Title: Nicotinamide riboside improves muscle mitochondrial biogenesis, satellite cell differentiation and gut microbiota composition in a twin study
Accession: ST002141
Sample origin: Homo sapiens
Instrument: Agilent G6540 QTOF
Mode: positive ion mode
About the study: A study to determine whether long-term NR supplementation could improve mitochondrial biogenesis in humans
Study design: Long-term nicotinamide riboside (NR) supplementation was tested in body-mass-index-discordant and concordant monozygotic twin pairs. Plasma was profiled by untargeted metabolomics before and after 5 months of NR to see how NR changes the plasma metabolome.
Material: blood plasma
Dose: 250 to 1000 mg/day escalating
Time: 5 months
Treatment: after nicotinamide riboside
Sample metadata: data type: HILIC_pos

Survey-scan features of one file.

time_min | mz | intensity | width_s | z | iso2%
11.72 | 226.124 | 6.3e2 | 7 | - | -
11.72 | 716.548 | 4.4e2 | 11 | - | -
11.72 | 128.107 | 4.1e2 | 20 | - | -
11.72 | 426.365 | 4.1e2 | 6 | - | -
11.72 | 563.465 | 4.0e2 | 6 | - | -
11.73 | 343.295 | 4.4e2 | 11 | - | -
11.73 | 498.404 | 4.2e2 | 7 | - | -
11.73 | 383.395 | 3.9e2 | 5 | - | -
11.73 | 133.105 | 3.8e2 | 13 | - | -
11.73 | 272.256 | 3.8e2 | 6 | - | -
11.74 | 172.168 | 7.4e2 | 9 | - | -
11.74 | 172.133 | 6.2e2 | 7 | - | -
11.74 | 629.502 | 4.5e2 | 17 | - | -
11.75 | 199.131 | 1.1e3 | 6 | - | -
11.75 | 351.329 | 9.8e2 | 48 | - | -
11.75 | 394.167 | 8.3e2 | 6 | - | -
11.75 | 289.292 | 7.7e2 | 4 | - | -
11.75 | 184.144 | 6.7e2 | 6 | - | -
11.75 | 223.988 | 5.3e2 | 17 | - | -
11.75 | 153.101 | 5.0e2 | 18 | - | -
11.75 | 272.225 | 4.0e2 | 5 | - | -
11.76 | 266.222 | 9.1e2 | 25 | - | -
11.76 | 280.239 | 6.0e2 | 10 | - | -
11.76 | 466.374 | 4.7e2 | 10 | - | -
11.76 | 172.096 | 4.1e2 | 13 | - | -
11.77 | 234.097 | 8.0e2 | 11 | - | -
11.77 | 145.076 | 5.5e2 | 10 | - | -
11.77 | 369.348 | 5.5e2 | 21 | - | -
11.77 | 760.575 | 5.4e2 | 8 | - | -
11.78 | 282.277 | 9.5e2 | 5 | - | -
11.78 | 440.381 | 7.3e2 | 23 | - | -
11.78 | 209.163 | 6.9e2 | 13 | - | -
11.78 | 89.060 | 5.6e2 | 18 | - | -
11.78 | 708.509 | 5.3e2 | 26 | - | -
11.78 | 300.292 | 4.5e2 | 13 | - | -
11.78 | 484.394 | 4.3e2 | 6 | - | -
11.78 | 185.166 | 3.8e2 | 21 | - | -
11.78 | 272.260 | 3.7e2 | 12 | - | -
11.79 | 243.135 | 8.7e2 | 15 | - | -
11.79 | 322.284 | 8.6e2 | 43 | - | -
11.79 | 147.056 | 4.6e2 | 6 | - | -
11.79 | 283.177 | 4.4e2 | 5 | - | -
11.79 | 210.163 | 3.7e2 | 7 | - | -
11.80 | 150.128 | 1.4e3 | 10 | - | -
11.80 | 152.117 | 8.4e2 | 8 | - | -
11.80 | 289.295 | 6.3e2 | 13 | - | -
11.81 | 139.050 | 7.6e2 | 5 | - | -
11.81 | 224.130 | 5.9e2 | 15 | - | -
11.81 | 528.435 | 5.1e2 | 9 | - | -
11.81 | 182.984 | 4.7e2 | 6 | - | -
11.81 | 229.231 | 3.9e2 | 6 | - | -
11.82 | 62.929 | 6.0e2 | 23 | - | -
11.82 | 367.376 | 5.5e2 | 13 | - | -
11.82 | 144.138 | 5.4e2 | 13 | - | -
11.83 | 107.070 | 6.5e2 | 8 | - | -
11.83 | 111.056 | 5.6e2 | 15 | - | -
11.83 | 572.443 | 4.4e2 | 3 | - | -
11.83 | 520.341 | 4.0e2 | 8 | - | -
11.83 | 746.569 | 3.8e2 | 5 | - | -
11.84 | 325.202 | 7.2e2 | 15 | - | -
11.84 | 209.158 | 4.3e2 | 6 | - | -
11.85 | 352.320 | 6.9e2 | 34 | - | -
11.85 | 316.323 | 5.2e2 | 5 | - | -
11.85 | 208.170 | 4.6e2 | 14 | - | -
11.85 | 542.432 | 4.0e2 | 13 | - | -
11.86 | 266.223 | 1.0e3 | 18 | - | -
11.86 | 396.331 | 4.5e2 | 5 | - | -
11.86 | 379.324 | 4.2e2 | 9 | - | -
11.86 | 716.550 | 4.1e2 | 28 | - | -
11.86 | 508.544 | 4.1e2 | 9 | - | -
11.87 | 216.160 | 4.8e2 | 10 | - | -
11.87 | 760.584 | 4.1e2 | 7 | - | -
11.87 | 283.171 | 3.8e2 | 5 | - | -
11.88 | 462.322 | 6.9e2 | 18 | - | -
11.88 | 114.065 | 5.1e2 | 3 | - | -
11.88 | 396.355 | 4.7e2 | 13 | - | -
11.89 | 257.223 | 1.1e3 | 8 | - | -
11.89 | 334.312 | 5.8e2 | 6 | - | -
11.89 | 372.347 | 5.8e2 | 32 | - | -
11.89 | 352.315 | 5.4e2 | 10 | - | -
11.89 | 672.530 | 4.5e2 | 6 | - | -
11.89 | 364.142 | 4.1e2 | 12 | - | -
11.90 | 251.155 | 6.0e2 | 12 | - | -
11.90 | 133.077 | 5.5e2 | 12 | - | -
11.90 | 383.400 | 4.0e2 | 13 | - | -
11.90 | 85.076 | 3.7e2 | 7 | - | -
11.91 | 242.223 | 6.5e2 | 9 | - | -
11.91 | 498.398 | 5.4e2 | 10 | - | -
11.91 | 124.039 | 5.2e2 | 12 | - | -
11.91 | 688.525 | 4.6e2 | 5 | - | -
11.92 | 279.161 | 5.7e2 | 15 | - | -
11.92 | 211.088 | 5.1e2 | 5 | - | -
11.92 | 272.225 | 3.9e2 | 9 | - | -
11.93 | 337.325 | 7.3e2 | 31 | - | -
11.93 | 198.158 | 6.1e2 | 4 | - | -
11.93 | 211.170 | 5.7e2 | 17 | - | -
11.93 | 157.169 | 4.9e2 | 17 | - | -
11.93 | 256.261 | 4.7e2 | 3 | - | -
11.93 | 83.061 | 4.1e2 | 6 | - | -
11.93 | 344.231 | 4.1e2 | 7 | - | -
11.93 | 197.155 | 3.7e2 | 5 | - | -
11.94 | 378.326 | 8.5e2 | 17 | - | -
11.94 | 372.271 | 8.5e2 | 6 | - | -
11.94 | 149.071 | 5.3e2 | 7 | - | -
11.94 | 238.188 | 4.9e2 | 13 | - | -
11.94 | 746.561 | 4.3e2 | 10 | - | -
11.94 | 616.480 | 4.3e2 | 12 | - | -
11.94 | 341.131 | 3.8e2 | 13 | - | -
11.95 | 213.143 | 9.0e2 | 7 | - | -
11.95 | 378.330 | 6.9e2 | 6 | - | -
11.95 | 280.241 | 5.5e2 | 8 | - | -
11.95 | 289.292 | 5.2e2 | 9 | - | -
11.95 | 111.056 | 4.5e2 | 4 | - | -
11.95 | 327.201 | 4.4e2 | 9 | - | -
11.95 | 169.132 | 3.8e2 | 9 | - | -
11.95 | 306.279 | 3.7e2 | 12 | - | -
11.96 | 566.572 | 6.5e2 | 4 | - | -
11.96 | 240.198 | 6.4e2 | 6 | - | -
11.96 | 150.076 | 5.5e2 | 32 | - | -
11.96 | 406.202 | 5.4e2 | 21 | - | -
11.96 | 167.153 | 4.6e2 | 3 | - | -
11.96 | 200.200 | 3.9e2 | 5 | - | -
11.97 | 498.395 | 5.1e2 | 4 | - | -
11.97 | 143.153 | 4.0e2 | 6 | - | -
11.97 | 421.350 | 4.0e2 | 10 | - | -
11.99 | 364.307 | 7.3e2 | 7 | - | -
11.99 | 251.157 | 5.7e2 | 4 | - | -
11.99 | 198.186 | 5.1e2 | 12 | - | -
11.99 | 183.101 | 4.6e2 | 4 | - | -
11.99 | 200.164 | 4.2e2 | 9 | - | -
11.99 | 147.090 | 4.0e2 | 10 | - | -
12.00 | 410.348 | 4.9e2 | 12 | - | -
12.00 | 305.267 | 4.6e2 | 7 | - | -
12.00 | 211.142 | 4.4e2 | 8 | - | -
12.01 | 242.220 | 6.2e2 | 7 | - | -
12.01 | 92.934 | 5.2e2 | 5 | - | -
12.01 | 256.174 | 4.6e2 | 9 | - | -
12.01 | 127.085 | 4.6e2 | 2 | - | -
12.01 | 163.129 | 4.5e2 | 8 | - | -
12.01 | 197.132 | 4.4e2 | 3 | - | -
12.02 | 372.277 | 5.3e2 | 4 | - | -
12.02 | 214.253 | 4.9e2 | 5 | - | -
12.02 | 280.237 | 4.8e2 | 17 | - | -
12.03 | 234.220 | 7.3e2 | 6 | - | -
12.03 | 319.287 | 6.0e2 | 7 | - | -
12.04 | 224.130 | 8.4e2 | 26 | - | -
12.04 | 142.122 | 6.6e2 | 12 | - | -
12.04 | 528.435 | 5.7e2 | 29 | - | -
12.04 | 679.511 | 5.3e2 | 17 | - | -
12.04 | 154.087 | 4.0e2 | 11 | - | -
12.04 | 167.118 | 3.8e2 | 18 | - | -
12.04 | 572.463 | 3.7e2 | 12 | - | -
12.05 | 391.341 | 9.6e2 | 29 | - | -
12.05 | 111.055 | 5.5e2 | 29 | - | -
12.05 | 166.122 | 4.9e2 | 10 | - | -
12.05 | 258.206 | 4.3e2 | 2 | - | -
12.06 | 239.149 | 1.4e3 | 15 | - | -
12.06 | 484.411 | 5.0e2 | 5 | - | -
12.06 | 185.128 | 4.9e2 | 5 | - | -
12.06 | 341.358 | 4.6e2 | 5 | - | -
12.06 | 340.262 | 3.9e2 | 5 | - | -
12.06 | 110.078 | 3.7e2 | 4 | - | -
12.07 | 396.359 | 5.8e2 | 12 | - | -
12.07 | 290.284 | 5.7e2 | 45 | - | -
12.07 | 208.170 | 5.2e2 | 10 | - | -
12.07 | 422.349 | 4.8e2 | 6 | - | -
12.08 | 227.175 | 1.8e3 | 6 | - | -
12.08 | 223.989 | 4.9e2 | 13 | - | -
12.08 | 226.125 | 4.9e2 | 6 | - | -
12.08 | 213.198 | 4.6e2 | 4 | - | -
12.08 | 288.254 | 4.3e2 | 26 | - | -
12.09 | 123.055 | 4.5e2 | 22 | - | -
12.09 | 170.125 | 4.1e2 | 7 | - | -
12.10 | 181.170 | 6.7e2 | 14 | - | -
12.10 | 164.144 | 5.3e2 | 15 | - | -
12.10 | 152.120 | 4.9e2 | 5 | - | -
12.10 | 100.112 | 4.0e2 | 15 | - | -
12.11 | 243.211 | 9.2e2 | 5 | - | -
12.11 | 199.181 | 5.7e2 | 6 | - | -
12.11 | 312.163 | 5.5e2 | 7 | - | -
12.11 | 149.023 | 5.5e2 | 12 | - | -
12.11 | 153.104 | 4.4e2 | 9 | - | -
12.12 | 251.156 | 7.6e2 | 4 | - | -
12.12 | 209.163 | 6.6e2 | 18 | - | -
12.12 | 200.200 | 4.9e2 | 5 | - | -
12.12 | 311.184 | 4.8e2 | 10 | - | -
12.12 | 135.055 | 4.7e2 | 4 | - | -
12.12 | 680.512 | 3.7e2 | 25 | - | -
12.13 | 266.221 | 6.3e2 | 6 | - | -
12.13 | 256.227 | 4.8e2 | 34 | - | -
12.13 | 392.289 | 4.7e2 | 16 | - | -
12.13 | 156.112 | 4.7e2 | 12 | - | -
12.13 | 437.370 | 4.1e2 | 7 | - | -
12.13 | 498.420 | 4.0e2 | 7 | - | -
12.14 | 346.131 | 5.7e2 | 6 | - | -
12.14 | 454.381 | 5.1e2 | 6 | - | -
12.14 | 183.105 | 4.2e2 | 7 | - | -
12.15 | 347.317 | 8.1e2 | 21 | - | -
12.15 | 337.326 | 7.8e2 | 13 | - | -
12.15 | 262.253 | 6.7e2 | 12 | - | -
